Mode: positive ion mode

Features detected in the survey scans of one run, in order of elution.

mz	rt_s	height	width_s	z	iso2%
441.789	167	5.7e3	2	2	-
882.569	167	4.6e3	2	1	-
279.092	167	6.6e3	9	-	-
481.501	167	4.6e3	2	-	-
239.966	168	7.4e3	25	-	-
245.135	168	5.3e3	2	-	-
481.748	168	4.6e3	2	-	-
218.977	168	4.2e3	6	-	-
640.336	168	1.3e4	3	-	-
533.618	168	7.8e3	2	3	-
609.298	168	6.0e3	2	1	-
533.450	168	5.5e3	2	3	-
305.152	168	5.2e3	2	-	-
640.139	168	1.4e4	2	-	-
640.539	168	8.2e3	2	-	-
639.938	168	7.6e3	2	-	-
443.272	168	4.2e3	2	-	-
409.200	168	4.1e3	2	3	-
272.933	169	7.3e3	11	-	-
236.073	169	4.1e3	6	-	-
497.138	169	5.2e3	2	3	-
596.363	169	4.7e3	2	-	-
496.973	169	4.2e3	2	2	-
199.188	169	4.2e3	159	-	-
596.565	169	4.1e3	2	-	-
709.620	169	4.5e3	2	-	-
695.040	169	3.9e3	2	3	-
273.095	170	4.1e3	3	-	-
424.162	170	5.1e3	2	-	-
459.278	170	5.0e3	2	-	-
476.307	170	3.2e4	2	1	-
481.261	170	2.3e4	2	1	5
498.945	170	1.1e4	2	3	-
747.911	170	4.8e3	2	2	-
307.482	171	1.0e4	3	1	-
257.979	171	4.8e3	16	-	-
432.000	171	4.4e3	3	-	-
645.317	171	4.2e3	2	2	-
279.092	172	6.7e3	7	-	-
236.999	172	4.6e3	20	-	-
434.194	172	1.5e4	2	2	-
578.586	172	9.6e3	2	3	-
847.898	172	8.6e3	2	2	-
538.529	172	7.9e3	3	-	-
455.951	172	5.2e3	2	-	-
594.614	172	2.3e4	2	3	-
433.941	172	1.7e4	2	2	-
554.264	172	7.3e3	2	3	-
231.907	172	5.6e3	3	-	-
455.703	172	5.5e3	2	2	-
538.277	172	5.4e3	3	-	-
538.785	172	4.4e3	2	-	-
469.504	172	3.9e3	2	-	-
469.751	172	4.6e3	2	-	-
393.200	173	3.4e4	2	2	-
393.452	173	3.3e4	2	-	-
523.935	173	1.8e4	2	3	-
892.427	173	5.3e3	3	-	-
393.954	173	4.7e3	2	-	-
402.688	173	4.2e3	2	-	-
272.936	173	7.3e3	3	-	-
892.414	173	5.6e3	3	-	-
892.561	173	4.5e3	3	-	-
502.262	173	4.0e3	2	-	-
407.454	174	4.8e3	3	2	-
588.955	174	4.4e3	2	3	-
475.325	174	4.4e3	2	-	-
502.513	174	3.9e3	2	-	-
681.382	174	7.3e3	2	2	-
525.288	174	1.7e4	2	1	-
520.331	175	2.3e4	2	1	-
231.907	175	5.1e3	2	-	-
126.991	175	4.8e3	11	-	-
218.977	175	3.9e3	8	-	-
272.936	175	7.9e3	3	-	-
572.813	176	7.0e3	1	2	-
394.860	176	4.4e3	3	3	-
506.760	176	5.3e3	2	2	-
506.508	176	4.9e3	2	2	-
448.209	177	6.3e3	2	3	-
448.215	178	6.5e3	3	3	-
236.999	178	4.6e3	4	-	-
544.521	178	6.2e3	2	2	-
231.907	178	5.6e3	7	-	-
564.359	178	1.8e4	2	1	-
569.314	178	1.2e4	2	1	-
544.268	178	4.6e3	2	2	-
459.482	179	1.1e4	2	-	-
459.230	179	9.0e3	2	2	-
612.335	179	7.7e3	2	1	-
611.973	179	4.3e3	2	-	-
666.750	180	3.7e4	2	-	-
666.150	180	3.3e4	1	-	-
555.459	180	2.6e4	2	3	-
666.949	180	1.9e4	2	-	-
555.291	180	1.5e4	2	3	-
832.680	180	1.2e4	2	2	-
832.932	180	1.1e4	2	-	-
667.144	180	8.0e3	2	-	-
832.429	180	6.3e3	2	1	-
674.138	180	5.9e3	2	-	-
673.935	180	5.8e3	2	-	-
561.788	180	4.8e3	2	-	-
265.223	180	5.4e3	2	-	-
783.355	180	7.3e3	3	-	-
616.672	180	5.2e3	2	3	-
535.226	181	4.2e3	2	-	-
316.054	181	1.9e4	1	-	-
198.940	181	1.6e4	1	-	-
318.877	181	1.1e4	2	-	-
188.918	181	1.1e4	1	-	-
231.910	181	9.1e3	5	-	-
100.111	181	5.5e3	2	-	-
77.039	181	5.0e3	1	-	-
167.013	181	1.7e4	126	-	-
535.558	182	1.4e4	2	3	-
522.910	182	4.2e3	3	3	-
652.023	182	4.1e3	2	3	-
784.355	182	2.3e4	2	2	-
608.385	182	1.3e4	2	1	-
613.341	182	6.8e3	2	1	-
553.950	182	5.7e3	2	3	-
126.991	183	4.3e3	6	-	-
527.763	183	4.6e3	2	-	-
218.974	183	3.9e3	2	-	-
520.269	184	1.3e4	2	3	-
156.041	184	8.4e3	153	-	-
551.895	184	7.3e3	2	-	-
689.365	184	5.2e3	2	2	-
551.696	184	1.1e4	2	-	-
551.495	184	7.7e3	2	-	-
552.095	184	4.1e3	2	-	-
273.955	185	5.4e3	23	-	-
167.549	185	4.4e3	55	-	-
484.244	185	9.2e3	2	-	-
481.236	185	7.2e3	2	3	-
556.990	185	2.3e4	3	3	-
279.092	185	6.8e3	4	-	-
427.482	185	6.2e3	2	2	-
569.638	185	5.7e3	3	3	-
491.730	185	5.4e3	2	2	-
427.734	185	5.0e3	3	-	-
834.976	185	4.2e3	2	1	-
652.413	185	8.7e3	2	-	-
491.256	185	4.6e3	2	3	-
272.933	186	8.0e3	19	-	-
257.975	186	4.7e3	4	-	-
726.339	187	3.4e4	2	2	-
243.206	187	1.5e4	2	-	-
497.213	187	1.1e4	2	3	-
451.220	187	4.1e3	2	-	-
422.551	187	1.1e4	2	3	-
326.826	187	8.4e3	2	3	-
506.519	187	7.1e3	3	-	-
489.733	187	6.7e3	2	2	-
506.267	187	5.4e3	2	-	-
680.361	187	4.5e3	2	-	-
633.319	188	6.1e3	2	2	-
279.096	188	7.3e3	2	-	-
218.974	188	4.0e3	4	-	-
273.166	189	1.4e4	3	1	-
696.437	189	5.7e3	2	-	-
257.979	189	4.6e3	6	-	-
279.092	189	7.1e3	3	-	-
713.686	189	5.8e3	2	3	-
713.420	189	5.1e3	2	-	-
236.999	189	5.1e3	14	-	-
239.088	190	3.3e4	3	1	-
260.185	190	1.5e4	2	-	-
229.139	190	1.3e4	7	1	-
217.107	190	7.7e3	3	-	-
257.975	190	4.8e3	4	-	-
358.713	190	2.0e4	2	2	-
716.412	190	5.2e3	2	1	-
255.945	191	1.3e4	34	-	-
495.683	191	4.4e3	2	2	-
126.991	191	4.6e3	22	-	-
740.463	191	3.9e3	2	-	-
184.002	192	1.3e4	126	-	-
286.227	192	2.1e4	2	-	-
913.209	192	5.5e3	3	-	-
799.442	192	4.9e3	3	-	-
188.069	192	4.7e3	4	-	-
799.562	192	4.6e3	2	-	-
913.503	192	4.3e3	2	-	-
913.064	192	4.2e3	3	-	-
430.243	193	3.1e4	2	1	-
799.310	193	7.3e3	3	-	-
799.190	193	7.3e3	3	-	-
710.503	193	6.4e3	3	-	-
913.353	193	5.8e3	2	-	-
710.613	193	5.2e3	3	-	-
710.384	193	5.1e3	3	3	-
126.996	193	4.3e3	3	-	-
218.974	194	3.9e3	21	-	-
272.936	194	7.6e3	5	-	-
147.035	194	3.9e3	35	-	-
431.708	194	1.1e4	2	2	-
231.910	194	5.4e3	3	-	-
560.969	194	5.2e3	2	3	-
645.599	195	2.0e4	2	2	-
645.344	195	1.3e4	2	2	-
626.837	195	7.4e3	2	2	-
860.125	195	6.4e3	2	3	-
655.080	195	6.3e3	2	2	-
626.585	195	5.0e3	2	2	-
524.267	195	4.9e3	2	-	-
257.979	195	4.4e3	7	-	-
645.593	195	1.7e4	2	2	-
957.139	195	8.2e3	2	-	-
580.136	195	5.8e3	2	-	-
654.832	195	5.8e3	2	2	-
957.428	195	5.4e3	3	-	-
957.570	195	4.6e3	3	-	-
956.860	195	4.4e3	3	-	-
257.975	195	4.4e3	3	-	-
695.761	196	9.6e3	2	-	-
622.350	196	9.4e3	2	2	-
695.963	196	9.3e3	2	-	-
957.291	196	7.2e3	3	-	-
956.998	196	6.3e3	3	-	-
696.161	196	5.9e3	2	-	-
695.564	196	5.4e3	2	-	-
696.362	196	4.3e3	2	-	-
427.884	196	4.7e3	2	3	-
259.203	196	2.1e4	2	1	-
203.063	196	1.0e4	4	-	-
666.349	196	4.9e3	3	2	-
567.294	196	4.5e3	2	2	-
553.781	197	8.6e3	3	2	-
553.531	197	7.1e3	3	2	-
631.341	197	6.8e3	3	-	-
631.088	197	4.7e3	2	2	-
299.110	198	2.0e4	2	1	-
315.077	198	4.1e3	2	-	-
445.288	199	4.1e3	2	-	-
712.021	199	1.9e4	2	-	-
996.512	199	1.0e4	4	-	-
779.614	199	1.0e4	4	-	-
659.910	199	4.1e3	3	-	-
846.270	200	3.4e4	4	-	-
705.561	200	1.9e4	4	-	-
591.645	200	1.3e4	2	3	-
906.101	200	1.2e4	5	-	-
712.368	200	1.1e4	3	-	-
772.695	200	8.2e3	4	-	-
714.896	200	6.8e3	2	-	-
779.798	200	6.8e3	4	-	-
906.288	200	6.4e3	4	-	-
771.239	200	6.2e3	4	-	-
996.711	200	5.9e3	4	-	-
772.877	200	5.3e3	4	-	-
944.180	200	5.3e3	4	-	-
943.961	200	4.7e3	2	3	-
944.405	200	4.5e3	4	-	-
726.860	200	4.5e3	2	2	-
869.810	200	4.3e3	2	-	-
869.610	200	4.2e3	2	-	-
854.435	200	4.0e3	3	-	-
769.522	200	3.2e4	4	-	-
939.962	200	2.9e4	5	-	-
939.851	200	2.7e4	4	-	-
939.738	200	2.4e4	4	3	-
940.184	200	1.7e4	5	-	-
905.914	200	1.5e4	3	-	-
846.475	200	1.3e4	2	-	-
769.703	200	1.3e4	4	-	-
185.114	200	1.2e4	3	-	-
940.297	200	1.1e4	6	-	-
714.731	200	9.9e3	2	-	-
604.625	200	6.9e3	3	-	-
944.068	200	6.8e3	4	-	-
952.523	200	6.8e3	3	-	-
996.618	200	6.5e3	4	-	-
848.263	200	6.2e3	4	-	-
939.513	200	6.1e3	3	1	-
713.944	200	5.4e3	3	-	-
870.023	200	4.7e3	2	-	-
996.812	200	4.5e3	2	-	-
952.409	200	4.5e3	4	3	-
771.421	200	4.4e3	2	-	-
361.139	200	4.2e3	2	-	-
713.727	200	4.0e3	4	3	-
819.677	200	4.6e3	3	3	-
708.303	200	4.5e3	2	-	-
819.353	200	4.2e3	3	-	-
848.470	200	4.0e3	3	-	-
762.384	201	6.7e3	2	2	-
715.509	201	5.4e3	2	-	-
857.777	201	4.9e3	4	-	-
858.411	201	6.4e3	2	-	-
467.302	201	4.7e3	2	-	-
659.828	201	4.5e3	2	-	-
858.208	201	4.3e3	2	-	-
715.344	201	4.1e3	2	-	-
650.978	201	2.2e4	2	-	-
240.150	201	2.0e4	2	1	-
279.092	201	8.0e3	16	-	-
846.668	201	3.9e3	3	-	-
536.281	201	9.1e3	2	2	-
940.527	201	4.0e3	3	-	-
594.547	202	6.6e3	2	2	-
942.394	202	1.1e4	2	2	-
594.296	202	5.5e3	2	2	-
641.247	203	5.9e3	2	-	-
489.314	203	5.4e3	2	2	-
659.665	203	4.5e3	2	-	-
887.838	203	4.2e3	2	-	-
697.339	203	4.1e3	2	3	-
830.673	203	7.4e3	3	-	-
830.353	203	6.9e3	4	-	-
655.955	204	1.1e4	2	-	-
656.155	204	1.0e4	2	-	-
819.693	204	9.4e3	2	2	-
819.939	204	9.1e3	2	-	-
656.356	204	6.8e3	2	-	-
655.754	204	5.8e3	2	-	-
922.507	204	4.3e3	3	-	-
663.747	204	4.1e3	2	-	-
819.439	204	5.6e3	2	1	-
718.587	204	4.4e3	3	-	-
257.979	205	4.2e3	2	-	-
231.907	205	6.1e3	30	-	-
511.326	205	5.6e3	2	2	-
203.063	206	1.4e4	3	-	-
388.194	206	7.1e3	2	2	-
199.188	206	4.2e3	35	-	-
533.343	207	6.1e3	2	2	-
236.999	207	5.3e3	8	-	-
257.975	207	4.1e3	2	-	-
555.353	208	6.6e3	2	2	-
573.278	208	5.3e3	2	2	-
395.172	208	3.9e3	2	-	-
304.247	209	9.4e3	2	1	-
760.576	209	4.3e3	5	-	-
229.139	209	4.2e3	10	-	-
197.173	209	1.0e4	222	-	-
331.210	210	7.8e3	4	1	-
577.367	210	6.8e3	2	2	-
273.955	210	4.3e3	11	-	-
98.983	211	5.4e3	2	-	-
188.919	211	1.2e4	1	-	-
151.035	211	8.2e3	121	-	-
101.950	211	7.6e3	84	-	-
257.979	211	4.2e3	4	-	-
599.380	212	6.1e3	2	2	-
171.148	212	1.1e4	2	-	-
165.046	212	6.9e3	177	-	-
272.933	213	8.4e3	34	-	-
712.052	213	8.2e3	2	3	-
679.364	213	5.7e3	2	-	-
621.397	213	5.7e3	2	2	-
678.776	214	2.8e4	2	-	-
678.577	214	2.8e4	2	-	-
848.215	214	2.4e4	2	-	-
847.963	214	2.4e4	2	2	-
678.973	214	1.9e4	2	-	-
678.374	214	1.5e4	2	-	-
847.712	214	1.2e4	2	1	-
679.174	214	9.3e3	2	-	-
686.364	214	8.7e3	1	-	-
686.165	214	8.3e3	2	-	-
686.564	214	6.0e3	2	-	-
857.699	214	5.2e3	2	-	-
685.961	214	4.0e3	2	-	-
857.451	214	4.8e3	2	-	-
779.404	214	6.2e3	2	3	-
231.910	214	5.6e3	4	-	-
643.406	214	5.4e3	2	2	-
815.433	214	3.9e3	4	-	-
774.890	215	4.1e3	2	2	-
717.873	216	4.5e3	2	-	-
620.113	216	4.5e3	2	-	-
970.424	216	4.3e3	2	2	-
775.139	216	4.3e3	2	-	-
476.908	216	3.8e4	2	3	-
714.854	216	2.7e4	2	2	-
706.875	216	2.7e4	2	2	-
613.342	216	1.8e4	2	2	-
489.555	216	7.5e3	2	3	-
725.844	216	7.3e3	2	2	-
471.581	216	6.5e3	2	-	-
733.826	216	5.7e3	2	1	-
665.419	216	5.5e3	2	2	-
607.554	217	8.2e3	2	2	-
236.168	217	5.2e3	7	-	-
809.401	217	4.5e3	2	3	-
123.040	217	1.3e4	130	-	-
118.065	217	9.0e3	73	-	-
607.301	217	6.4e3	2	2	-
236.999	217	5.2e3	10	-	-
126.991	217	4.8e3	11	-	-
217.104	217	3.9e3	2	-	-
149.059	217	1.3e4	2	-	-
199.129	217	6.0e3	2	-	-
295.049	217	4.8e3	2	-	-
687.428	217	4.3e3	2	2	-
646.324	218	3.4e4	2	2	-
656.061	218	8.1e3	2	2	-
525.249	218	5.4e3	3	-	-
